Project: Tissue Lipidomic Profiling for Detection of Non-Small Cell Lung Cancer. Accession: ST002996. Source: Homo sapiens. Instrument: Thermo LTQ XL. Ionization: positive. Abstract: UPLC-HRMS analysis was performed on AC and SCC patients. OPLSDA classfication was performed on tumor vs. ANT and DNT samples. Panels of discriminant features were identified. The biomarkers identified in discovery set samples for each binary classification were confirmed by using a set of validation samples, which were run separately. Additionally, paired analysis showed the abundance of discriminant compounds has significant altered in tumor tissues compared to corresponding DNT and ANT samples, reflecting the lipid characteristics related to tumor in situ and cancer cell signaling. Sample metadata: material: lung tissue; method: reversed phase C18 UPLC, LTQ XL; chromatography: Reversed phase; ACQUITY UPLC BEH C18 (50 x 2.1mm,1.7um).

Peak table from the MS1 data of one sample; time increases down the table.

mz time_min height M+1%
788.543 4.68 2.3e6 49
771.516 4.68 9.1e5 44
548.467 4.68 4.2e5 -
793.498 4.68 3.1e5 42
753.503 4.68 2.9e5 41
512.535 4.68 2.3e5 -
825.435 4.68 1.1e5 -
102.262 4.68 1.1e5 -
762.179 4.68 1.1e5 -
172.956 4.68 1.0e5 -
924.560 4.71 4.0e5 59
691.538 4.71 3.4e5 39
647.503 4.71 2.2e5 37
264.199 4.71 2.1e5 -
826.595 4.71 2.0e5 53
702.506 4.74 6.0e5 50
878.568 4.74 3.2e5 67
102.139 4.74 3.0e5 -
894.600 4.74 2.4e5 62
624.519 4.74 1.4e5 -
447.381 4.76 3.1e5 -
862.558 4.76 2.3e5 52
712.527 4.76 2.2e5 52
907.532 4.76 1.3e5 -
445.120 4.76 1.1e5 -
462.146 4.79 3.2e5 37
526.483 4.79 3.2e5 40
549.470 4.82 2.0e5 -
832.511 4.82 1.5e5 -
833.515 4.82 1.4e5 -
650.535 4.85 3.0e5 56
396.801 4.85 2.4e5 -
367.336 4.85 2.1e5 -
335.258 4.85 2.0e5 -
460.415 4.85 1.1e5 -
717.553 4.88 7.4e5 43
142.050 4.88 2.6e5 -
653.440 4.88 1.5e5 -
118.150 4.88 1.3e5 -
874.543 4.88 1.2e5 -
385.347 4.91 1.2e6 27
740.548 4.91 3.5e5 -
562.483 4.91 1.2e5 -
670.467 4.93 1.3e6 44
698.498 4.93 3.6e5 50
883.532 4.96 2.1e5 52
102.157 4.96 1.9e5 -
928.558 4.96 1.3e5 -
189.073 4.96 1.3e5 -
800.518 4.96 1.1e5 -
753.585 4.96 1.1e5 -
778.537 4.99 1.8e6 55
327.253 4.99 5.2e5 -
558.472 4.99 2.3e5 40
801.581 4.99 2.0e5 -
118.086 5.02 2.4e6 -
537.355 5.02 2.0e6 30
586.503 5.02 1.2e6 39
355.284 5.02 1.0e6 20
600.520 5.02 6.7e5 44
530.441 5.02 6.4e5 31
572.488 5.02 3.1e5 -
102.139 5.02 2.8e5 -
858.481 5.02 2.6e5 69
504.439 5.02 2.1e5 -
543.436 5.02 1.5e5 -
558.448 5.02 1.3e5 -
810.599 5.02 1.0e5 -
464.446 5.05 2.7e5 -
526.447 5.05 1.2e5 -
838.558 5.08 2.1e6 56
385.273 5.08 8.6e5 -
870.599 5.08 8.3e5 47
821.532 5.08 6.5e5 47
675.482 5.08 4.1e5 38
482.456 5.08 4.0e5 33
722.533 5.08 3.6e5 -
690.506 5.08 1.7e5 56
765.438 5.08 1.5e5 52
139.050 5.08 1.3e5 -
168.884 5.08 1.0e5 -
713.498 5.10 8.4e5 36
775.467 5.10 3.0e5 41
826.534 5.10 2.7e5 56
826.573 5.10 2.2e5 61
843.513 5.10 1.9e5 68
443.396 5.10 1.4e5 -
453.845 5.10 1.2e5 84
864.586 5.13 4.0e5 57
880.584 5.13 3.1e5 60
715.508 5.13 2.7e5 68
116.148 5.13 2.2e5 -
592.469 5.13 1.7e5 -
628.587 5.13 1.4e5 -
782.496 5.13 1.3e5 -
721.583 5.13 1.2e5 -
700.487 5.16 1.2e6 60
131.162 5.16 5.7e5 -
716.462 5.16 2.6e5 55
860.536 5.16 1.2e5 -
